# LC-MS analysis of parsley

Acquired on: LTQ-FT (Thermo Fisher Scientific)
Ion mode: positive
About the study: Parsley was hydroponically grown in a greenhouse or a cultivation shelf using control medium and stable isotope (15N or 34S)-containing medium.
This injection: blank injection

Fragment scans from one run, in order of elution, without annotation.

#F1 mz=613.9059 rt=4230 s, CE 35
25-100%: 596.444, 595.349, 578.046, 577.225, 567.528, 553.370, 539.446, 525.984, 513.271, 512.514, 482.332, 481.355, 468.532, 465.119, 442.495, 441.135, 427.350, 369.334, 351.292, 343.285, 324.938, 305.123, 283.185, 267.073
5-25%: 500.689, 483.406, 411.664, 409.427, 397.116, 363.079, 342.289, 341.404, 280.190, 255.236, 225.262, 191.132

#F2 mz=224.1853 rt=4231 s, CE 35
25-100%: 207.959, 206.992, 182.868
5-25%: 210.090
0-5%: 196.160, 179.913, 178.074

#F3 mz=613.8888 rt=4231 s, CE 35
25-100%: 595.344, 584.589, 555.198, 540.386, 512.902, 511.305, 494.842, 481.441, 439.164, 437.434, 426.299, 424.961, 387.060, 382.908, 371.121, 335.122, 327.185, 294.919, 255.168, 235.185
5-25%: 577.538, 552.365, 499.443, 497.303, 483.441, 471.477, 423.332, 407.482, 370.227, 368.427, 366.345, 337.231, 325.214, 309.236, 307.224, 291.065

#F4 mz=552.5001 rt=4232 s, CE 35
25-100%: 535.354, 534.516, 521.193, 492.469, 286.154
5-25%: 536.229, 517.617, 516.375, 508.231, 507.405, 503.792, 495.339, 494.347, 480.544, 479.285, 478.322, 451.969, 444.546, 438.382, 434.145, 429.369, 423.177, 415.010, 393.138, 374.748, 371.326, 368.035, 367.068, 366.241, 365.133, 325.208, 312.242, 251.291, 237.162, 213.260, 173.052

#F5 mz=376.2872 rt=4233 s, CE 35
25-100%: 359.148, 358.200, 341.181, 340.411
5-25%: 364.080, 350.975, 348.215, 333.195, 325.403, 316.136, 297.121, 294.131, 292.854, 266.933, 255.248, 185.926, 171.107, 123.117, 112.967
0-5%: 323.251, 302.188, 289.349, 275.112, 264.084, 233.139, 228.928, 228.291, 210.242, 201.087, 169.186, 141.166, 137.092, 136.087, 131.003, 129.005, 108.998

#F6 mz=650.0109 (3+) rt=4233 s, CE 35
25-100%: 631.318, 604.158, 589.686, 537.667, 519.404, 487.098, 486.481, 478.396, 473.026, 401.876, 373.123, 193.162
5-25%: 631.930, 606.861, 605.069, 597.052, 557.290, 542.377, 518.420, 517.153, 451.468, 445.213, 429.222, 417.020, 404.936, 403.520, 383.719, 363.529, 345.030, 330.412, 327.462, 277.373, 275.057, 255.912, 255.165, 237.286

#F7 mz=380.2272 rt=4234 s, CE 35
25-100%: 363.337, 362.368
5-25%: 361.695, 345.069, 339.312, 334.158, 320.276, 319.194, 308.245, 292.318, 267.123, 234.246, 208.036, 181.078, 131.120
0-5%: 371.931, 371.038, 351.069, 343.802, 322.057, 310.299, 309.320, 307.083, 306.382, 301.765, 292.946, 282.307, 250.236, 232.125, 221.952, 206.257, 167.957, 138.000

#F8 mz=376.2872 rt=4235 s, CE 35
25-100%: 359.075, 358.195, 341.086
5-25%: 374.432, 356.834, 353.106, 338.156, 333.011, 332.240, 323.221, 315.197, 312.368, 293.049, 292.036, 289.164, 288.096, 286.352, 284.161, 276.104, 272.774, 252.729, 245.064, 232.207, 224.118, 205.243, 194.948, 182.868, 171.046, 167.076, 122.880, 113.140, 111.073
0-5%: 368.360, 348.422, 163.085, 138.996

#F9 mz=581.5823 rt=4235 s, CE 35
25-100%: 564.157, 563.359, 556.840, 551.316, 546.385, 535.400, 523.209, 521.355, 507.296, 493.236, 478.908, 465.234, 447.033, 431.316, 425.501, 419.357, 409.384, 393.293, 370.228, 367.264, 355.376, 353.312, 346.995, 291.308, 278.973, 277.195
5-25%: 554.477, 547.517, 545.107, 481.304, 449.393, 406.082, 395.191, 270.998, 180.947, 178.175

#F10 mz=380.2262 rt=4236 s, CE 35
25-100%: 363.380, 362.315
5-25%: 347.224, 336.891, 320.073, 319.310, 304.314, 298.209, 279.205, 260.128, 234.139, 229.225, 167.031, 122.849
0-5%: 378.239, 375.378, 357.039, 350.159, 334.075, 327.050, 322.355, 320.957, 318.308, 301.135, 251.220, 240.160, 192.828, 183.118, 124.926, 108.914

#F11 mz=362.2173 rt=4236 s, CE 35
25-100%: 345.116, 344.128
5-25%: 358.350, 334.967, 329.185, 327.246, 318.204, 313.271, 303.228, 225.157, 222.234, 215.182, 183.085, 151.046, 147.081, 136.134, 124.881
0-5%: 316.250, 311.071, 306.068, 298.931, 291.242, 259.958, 250.939, 237.221, 236.110, 227.158, 226.219, 135.044

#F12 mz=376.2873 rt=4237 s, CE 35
25-100%: 359.342, 358.304, 341.158
5-25%: 345.183, 340.223, 334.945, 333.234, 330.349, 328.387, 326.792, 323.176, 317.162, 295.225, 293.046, 281.060, 230.272, 228.249, 226.961, 214.999, 211.172, 193.116, 170.927, 169.124, 141.076, 134.154, 122.957, 119.130
0-5%: 331.397, 325.215, 318.282, 271.154, 243.224, 194.956, 179.027, 156.921, 138.845

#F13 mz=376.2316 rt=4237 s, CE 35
25-100%: 359.228, 358.338, 341.106, 298.778
5-25%: 334.894, 334.057, 322.742, 313.104, 285.293, 249.864, 243.210, 239.050, 225.009, 221.989, 221.206, 197.007, 195.056, 194.027, 169.059, 163.053, 122.023, 112.956
0-5%: 326.683, 308.115, 298.088, 295.116, 291.359, 224.203, 211.109, 205.228, 204.074, 184.195, 183.144, 166.998, 151.016, 109.040

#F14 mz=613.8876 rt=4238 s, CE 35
25-100%: 595.113, 554.308, 553.509, 543.257, 539.158, 525.186, 513.769, 509.392, 498.121, 487.403, 484.229, 482.469, 453.275, 439.435, 385.328, 366.364, 348.927, 341.236, 321.319, 309.141, 297.372, 293.171, 275.098
5-25%: 581.418, 572.122, 563.311, 555.139, 528.361, 521.573, 499.292, 496.115, 425.203, 369.106, 353.419, 279.095, 192.911

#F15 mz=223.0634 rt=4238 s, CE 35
25-100%: 207.012
5-25%: 208.988
0-5%: 176.996, 151.957

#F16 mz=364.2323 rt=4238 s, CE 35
25-100%: 346.269
5-25%: 347.095, 345.210, 336.326, 333.281, 332.280, 328.291, 320.829, 319.093, 318.083, 304.378, 301.046, 287.169, 234.067, 228.823, 224.126, 175.029, 156.927, 123.032
0-5%: 305.035, 262.288, 261.089, 207.923, 196.206, 192.051, 190.094, 175.825, 134.907

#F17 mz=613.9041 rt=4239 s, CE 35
25-100%: 595.756, 577.805, 576.775, 555.655, 553.291, 526.231, 483.384, 445.216, 437.029, 367.352, 337.256, 325.099, 313.101, 263.120
5-25%: 582.317, 539.335, 502.365, 455.408, 425.255, 412.441, 411.277, 407.341, 388.399, 385.303, 383.166, 369.225, 365.376, 357.124, 353.372, 335.141, 323.263, 295.317, 293.245, 264.941, 235.242, 223.194

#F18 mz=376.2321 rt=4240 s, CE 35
25-100%: 359.124, 358.232, 341.289, 338.776, 299.126, 179.153, 126.965
5-25%: 372.394, 345.358, 336.204, 332.238, 331.118, 327.030, 311.100, 309.079, 305.289, 300.293, 292.971, 266.778, 263.236, 241.101, 237.085, 236.038, 231.997, 228.804, 219.171, 212.904, 200.864, 185.111, 182.894, 169.132, 154.895, 152.824, 151.078, 140.991, 109.090

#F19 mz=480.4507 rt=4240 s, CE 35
25-100%: 463.302, 462.157
5-25%: 457.141, 444.122, 439.315, 437.269, 434.776, 431.177, 423.037, 422.362, 420.402, 417.000, 408.320, 395.024, 393.471, 384.335, 382.217, 381.170, 379.433, 363.409, 349.190, 341.102, 338.077, 337.318, 334.228, 333.324, 320.382, 305.800, 294.318, 275.701, 241.886, 229.006, 228.099, 184.872, 178.908, 134.933

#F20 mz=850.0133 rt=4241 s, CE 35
25-100%: 790.988, 753.577, 636.963, 499.154
5-25%: 795.386, 530.310, 482.455, 478.671, 377.116

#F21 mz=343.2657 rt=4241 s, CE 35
25-100%: 325.240
0-5%: 307.255

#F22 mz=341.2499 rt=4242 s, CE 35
25-100%: 323.272
0-5%: 305.182, 295.148, 247.138, 162.996, 149.075, 135.052, 120.963

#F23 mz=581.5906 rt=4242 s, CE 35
25-100%: 563.482, 523.547, 519.460, 507.656, 498.121, 395.283
5-25%: 565.100, 553.637, 549.443, 545.299, 524.363, 521.430, 502.351, 493.490, 463.899, 456.462, 441.373, 434.845, 418.423, 417.224, 409.116, 405.260, 399.404, 393.387, 340.952, 339.212, 333.374, 321.264, 309.147, 307.234, 301.179, 292.870, 279.080, 267.947
0-5%: 564.325, 535.053

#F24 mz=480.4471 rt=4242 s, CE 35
25-100%: 463.356, 462.475, 423.467
5-25%: 471.290, 453.003, 445.789, 439.999, 427.125, 422.685, 420.294, 411.397, 403.409, 402.479, 397.280, 388.253, 379.394, 367.379, 365.303, 350.417, 349.076, 322.996, 321.046, 291.231, 281.224, 253.026, 223.070, 196.084, 177.039, 161.996, 138.871
0-5%: 438.824, 421.204, 374.153, 308.172, 214.873, 183.045

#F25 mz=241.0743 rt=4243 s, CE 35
25-100%: 223.089
5-25%: 220.240, 205.190, 199.147, 195.084, 181.164, 170.921, 169.107, 135.079, 123.138, 111.066, 109.143, 81.002
0-5%: 187.018, 184.072, 182.945, 179.045, 176.871, 173.164, 167.090, 159.129, 157.947, 120.899, 112.865, 97.010, 95.108, 87.012

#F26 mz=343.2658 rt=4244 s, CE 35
25-100%: 325.186
0-5%: 307.285

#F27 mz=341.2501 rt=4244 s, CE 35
25-100%: 323.211
5-25%: 247.269
0-5%: 305.378, 135.015

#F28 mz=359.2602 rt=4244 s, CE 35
25-100%: 341.332, 297.333
5-25%: 350.359, 328.381, 322.981, 317.707
0-5%: 344.086, 343.220, 302.989, 301.083, 289.286, 285.207, 283.242, 276.282, 254.996, 253.207, 212.910, 209.252, 177.014, 135.114, 120.958

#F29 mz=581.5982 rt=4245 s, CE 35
25-100%: 564.363, 563.173, 495.493, 483.383
5-25%: 558.810, 537.213, 535.248, 531.869, 523.438, 522.560, 521.284, 480.191, 479.402, 468.368, 456.009, 451.127, 449.372, 408.923, 407.321, 397.238, 391.449, 383.143, 377.357, 376.395, 365.407, 363.099, 347.390, 330.293, 323.276, 306.198, 290.221, 251.195, 240.147, 235.085, 204.871, 185.040

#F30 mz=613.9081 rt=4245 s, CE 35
25-100%: 596.335, 595.271, 584.224, 578.344, 511.035, 465.462, 425.388, 409.167, 381.191, 367.178, 335.365, 281.196, 206.153
5-25%: 583.579, 581.454, 565.611, 555.722, 539.326, 512.117, 483.405, 447.404, 445.249, 423.233, 407.369, 385.264, 349.381, 347.909, 339.105, 324.712, 308.111, 296.166, 251.940, 181.211

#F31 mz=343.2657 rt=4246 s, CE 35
25-100%: 325.242
0-5%: 307.271

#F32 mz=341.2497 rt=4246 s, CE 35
25-100%: 323.200
0-5%: 305.199, 247.296, 161.012, 149.004, 135.046, 120.985, 109.030

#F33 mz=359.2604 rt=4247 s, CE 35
25-100%: 341.349, 297.368
5-25%: 342.125, 340.712, 337.028, 329.129, 296.270, 283.190, 247.256, 233.030
0-5%: 342.891, 324.189, 301.832, 295.288, 285.163, 276.226, 255.142, 248.989, 230.982, 202.214, 187.234, 181.235, 147.177, 135.063, 106.984

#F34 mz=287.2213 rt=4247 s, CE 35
25-100%: 268.994, 255.258, 186.796
5-25%: 273.062, 270.211, 264.100, 251.076, 245.102, 241.080, 229.107, 228.228, 225.041, 222.978, 189.215, 175.027, 169.060, 162.805, 124.948
0-5%: 259.149, 238.038, 227.121, 219.997, 216.954, 215.258, 209.236, 201.215, 177.052, 175.988, 163.948, 160.829, 159.049, 156.132, 145.059, 127.141, 116.894, 110.911

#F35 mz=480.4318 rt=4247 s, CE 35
25-100%: 463.173, 462.049
5-25%: 464.009, 454.653, 444.861, 438.974, 434.833, 434.154, 426.377, 420.175, 419.237, 391.060, 382.346, 367.925, 308.369, 293.217, 289.014, 266.117, 255.056, 226.278, 149.005
0-5%: 478.844, 456.309, 437.426, 423.508, 414.944, 392.380, 376.108, 362.000, 348.929, 322.280, 213.173, 193.241, 187.169, 181.185, 155.139

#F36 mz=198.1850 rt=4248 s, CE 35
25-100%: 180.133, 128.158, 121.081, 114.078, 111.091, 107.019, 100.010, 96.959, 94.951, 92.998, 82.996, 81.019, 68.968
5-25%: 181.088, 163.116, 156.120, 142.117, 139.067, 138.111, 135.100, 125.061, 124.005, 123.030, 109.949, 108.966, 98.981, 85.887, 84.986, 78.953, 72.016, 70.914, 66.902
0-5%: 156.960, 153.963, 136.911, 95.964

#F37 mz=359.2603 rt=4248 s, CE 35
25-100%: 341.161
5-25%: 342.201, 323.250, 313.094, 271.266, 187.171
0-5%: 343.321, 328.000, 314.226, 296.090, 285.310, 269.105, 251.152, 209.070, 149.178

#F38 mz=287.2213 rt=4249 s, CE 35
25-100%: 269.156, 255.176, 186.969
5-25%: 273.186, 270.204, 251.957, 246.727, 230.939, 222.942, 213.209, 189.160, 177.132, 161.084, 125.018, 111.090
0-5%: 278.183, 257.003, 251.273, 244.250, 241.283, 226.087, 209.224, 204.119, 189.983, 168.811, 157.854, 150.998, 147.173, 144.924, 97.005

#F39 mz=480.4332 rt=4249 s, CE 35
25-100%: 463.228, 462.218
5-25%: 457.774, 445.135, 438.974, 427.214, 422.347, 421.372, 420.272, 403.300, 391.263, 361.371, 309.316, 291.345, 278.317, 265.271, 262.326, 169.187
0-5%: 445.776, 434.172, 402.003, 376.773, 365.409, 350.313, 333.099, 319.062, 317.249, 308.065, 304.136, 275.162, 267.049, 243.242, 239.175, 211.227, 193.082, 147.064

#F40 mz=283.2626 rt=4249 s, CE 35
25-100%: 265.233, 247.271
5-25%: 266.996, 241.271, 239.214, 225.144, 211.203, 191.095, 177.146, 163.091, 149.142, 137.134, 134.993, 123.099, 121.042, 109.059, 97.042, 95.085, 80.973
0-5%: 262.161, 236.888, 223.263, 221.198, 209.083, 184.974, 183.200, 178.988, 155.115, 152.972, 151.134, 111.014, 107.068, 101.053, 99.048, 93.087, 90.879
